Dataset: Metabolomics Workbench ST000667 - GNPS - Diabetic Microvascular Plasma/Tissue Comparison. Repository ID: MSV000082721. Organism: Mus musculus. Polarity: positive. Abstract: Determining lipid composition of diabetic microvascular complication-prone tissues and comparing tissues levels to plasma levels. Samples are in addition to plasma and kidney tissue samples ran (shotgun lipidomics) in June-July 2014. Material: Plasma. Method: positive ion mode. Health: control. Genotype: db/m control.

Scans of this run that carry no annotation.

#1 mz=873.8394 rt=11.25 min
MINOR (5 to 20%): 183.148; 780.748
MAJOR (20 to 50%): 59.066; 369.352; 576.501; 576.528; 813.619; 841.782; 853.863; 853.877; 856.787; 856.920
DOMINANT (over 50%): 600.499; 853.843

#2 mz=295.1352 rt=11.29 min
TRACE (up to 5%): 152.989; 295.137
MINOR (5 to 20%): 134.978
DOMINANT (over 50%): 116.968; 195.036; 237.083

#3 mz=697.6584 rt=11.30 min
TRACE (up to 5%): 59.085; 189.158; 195.039; 253.092; 328.230; 559.414; 559.440; 637.221; 680.429
MINOR (5 to 20%): 397.383; 582.535
MAJOR (20 to 50%): 398.388
DOMINANT (over 50%): 59.063; 697.661

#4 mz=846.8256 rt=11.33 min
TRACE (up to 5%): 545.525; 559.542; 561.558; 575.505; 587.574; 661.594; 661.614; 786.610; 788.611; 811.861; 829.794; 829.820
MINOR (5 to 20%): 547.543; 575.572; 829.876
MAJOR (20 to 50%): 549.557; 573.560
DOMINANT (over 50%): 846.822

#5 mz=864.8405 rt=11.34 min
TRACE (up to 5%): 184.074; 521.448; 549.505; 605.544; 621.616; 847.748; 847.845
MINOR (5 to 20%): 549.483; 563.538; 577.512; 619.597; 806.560; 829.888; 847.799
MAJOR (20 to 50%): 565.548; 593.585
DOMINANT (over 50%): 591.571; 864.829

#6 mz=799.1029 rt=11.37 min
TRACE (up to 5%): 369.349; 587.053
MINOR (5 to 20%): 799.095
MAJOR (20 to 50%): 217.019; 605.075
DOMINANT (over 50%): 411.047

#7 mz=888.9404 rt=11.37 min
TRACE (up to 5%): 59.062; 113.132; 213.188; 225.257; 241.217; 247.238; 311.294; 367.356; 675.702; 870.893; 871.845
MINOR (5 to 20%): 853.874; 856.825; 871.937; 883.806; 883.895
MAJOR (20 to 50%): 871.904
DOMINANT (over 50%): 888.940

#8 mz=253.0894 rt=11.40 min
TRACE (up to 5%): 88.937; 114.951; 152.990
MINOR (5 to 20%): 134.978; 253.089
MAJOR (20 to 50%): 59.063
DOMINANT (over 50%): 116.968; 195.035

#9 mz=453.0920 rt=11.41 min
MAJOR (20 to 50%): 217.016; 453.095
DOMINANT (over 50%): 259.065

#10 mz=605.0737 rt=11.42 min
TRACE (up to 5%): 235.029; 464.830
MINOR (5 to 20%): 397.023; 605.073
DOMINANT (over 50%): 217.017; 411.045

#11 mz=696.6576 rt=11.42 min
TRACE (up to 5%): 147.115; 161.134; 215.183
MINOR (5 to 20%): 243.209; 397.383; 581.536; 696.660
DOMINANT (over 50%): 369.351

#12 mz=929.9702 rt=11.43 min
TRACE (up to 5%): 59.062; 735.559; 747.774; 832.529; 836.541; 864.620; 869.836; 876.934; 894.611; 894.930; 897.851; 897.881; 911.937; 912.851; 926.961; 927.012
MAJOR (20 to 50%): 912.954
DOMINANT (over 50%): 929.971

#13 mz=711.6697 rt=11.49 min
MINOR (5 to 20%): 239.001; 591.282; 651.288
MAJOR (20 to 50%): 59.064; 634.356
DOMINANT (over 50%): 711.676

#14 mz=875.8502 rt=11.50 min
TRACE (up to 5%): 283.291; 551.493; 575.505; 593.579; 602.526; 604.540; 619.624; 775.620; 815.859; 822.849
MINOR (5 to 20%): 59.062; 576.498; 577.515; 619.604; 690.634; 858.865; 858.899
DOMINANT (over 50%): 875.841

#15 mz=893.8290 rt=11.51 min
TRACE (up to 5%): 552.503; 622.627; 648.629; 846.683; 876.718
MINOR (5 to 20%): 566.556; 577.512; 578.522; 591.567; 592.576; 606.553; 828.659; 858.713; 876.844
MAJOR (20 to 50%): 593.586; 619.601
DOMINANT (over 50%): 594.589; 620.604

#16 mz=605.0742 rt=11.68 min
TRACE (up to 5%): 397.007; 409.745; 518.985
MINOR (5 to 20%): 605.075
DOMINANT (over 50%): 217.017; 411.045

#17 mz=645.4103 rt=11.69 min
TRACE (up to 5%): 195.034; 217.019; 239.003; 253.090; 257.135; 409.011; 421.004; 506.872; 522.919; 559.007; 584.925; 585.178; 585.904
MINOR (5 to 20%): 59.062; 450.984; 541.003; 626.992
DOMINANT (over 50%): 645.408

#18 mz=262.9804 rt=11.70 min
TRACE (up to 5%): 69.048; 81.043; 101.949; 120.987; 134.975; 142.978; 143.052; 180.980; 203.070
MINOR (5 to 20%): 101.008; 143.017; 220.974
MAJOR (20 to 50%): 116.970; 195.037
DOMINANT (over 50%): 104.993; 262.982

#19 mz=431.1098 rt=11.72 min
TRACE (up to 5%): 134.978
MINOR (5 to 20%): 116.968; 431.112
DOMINANT (over 50%): 195.035; 237.081

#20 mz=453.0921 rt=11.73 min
TRACE (up to 5%): 277.077; 348.944; 366.986; 392.977
MAJOR (20 to 50%): 217.018; 453.096
DOMINANT (over 50%): 259.065

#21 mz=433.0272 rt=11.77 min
TRACE (up to 5%): 195.036; 196.039; 197.041; 221.006; 238.088; 239.089; 263.052; 303.013; 314.983; 345.053; 372.955
MINOR (5 to 20%): 104.993; 186.996; 217.017
MAJOR (20 to 50%): 268.999; 433.026
DOMINANT (over 50%): 239.000

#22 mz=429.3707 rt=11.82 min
MINOR (5 to 20%): 59.063; 116.968; 165.090; 191.108; 193.056; 235.067; 237.081; 310.997; 329.006; 341.023; 346.981; 347.010; 368.949; 369.132; 370.958
MAJOR (20 to 50%): 195.036
DOMINANT (over 50%): 371.054; 429.370

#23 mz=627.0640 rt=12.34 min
TRACE (up to 5%): 380.949; 397.056; 426.850; 544.960; 566.917; 566.984
MINOR (5 to 20%): 217.017; 462.960
MAJOR (20 to 50%): 393.036; 609.044
DOMINANT (over 50%): 238.999; 433.029

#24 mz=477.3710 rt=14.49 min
MINOR (5 to 20%): 186.995; 223.023
MAJOR (20 to 50%): 59.062; 105.029; 128.953; 187.031; 195.036; 217.015; 268.997; 313.026; 314.998; 416.968; 417.054; 433.037
DOMINANT (over 50%): 226.987; 269.035; 390.996; 477.368

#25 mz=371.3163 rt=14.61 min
TRACE (up to 5%): 128.954; 129.055; 134.978; 184.856; 232.981; 268.264; 288.945; 288.998; 293.002; 295.002
MINOR (5 to 20%): 268.950; 353.043; 371.318
MAJOR (20 to 50%): 59.063; 116.968; 310.998; 329.007
DOMINANT (over 50%): 195.035

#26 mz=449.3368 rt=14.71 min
MINOR (5 to 20%): 116.966; 173.079; 196.040; 197.042; 238.999; 254.092; 255.095; 284.969; 318.985; 344.893; 361.030; 366.958; 388.943; 388.982; 389.037
MAJOR (20 to 50%): 195.035
DOMINANT (over 50%): 59.063; 449.338

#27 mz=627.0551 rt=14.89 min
TRACE (up to 5%): 128.954; 298.958; 380.953; 462.974; 479.066; 488.861; 522.949; 544.968
MINOR (5 to 20%): 217.018; 462.935; 566.918; 627.064
MAJOR (20 to 50%): 393.035; 609.045
DOMINANT (over 50%): 238.999; 433.028

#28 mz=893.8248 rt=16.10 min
TRACE (up to 5%): 323.098; 324.095; 339.085; 591.377; 594.392; 699.484; 828.690; 858.757
MINOR (5 to 20%): 59.063; 576.381; 828.653; 846.676; 876.716
MAJOR (20 to 50%): 858.710
DOMINANT (over 50%): 893.823

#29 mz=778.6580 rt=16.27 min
TRACE (up to 5%): 209.011; 239.059; 461.291; 479.300; 489.323; 507.337; 725.619; 760.652
MINOR (5 to 20%): 221.049; 237.043; 473.328; 491.339; 731.589
MAJOR (20 to 50%): 761.627
DOMINANT (over 50%): 743.621; 778.658

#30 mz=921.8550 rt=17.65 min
TRACE (up to 5%): 685.421; 861.625
MINOR (5 to 20%): 59.063
DOMINANT (over 50%): 921.858
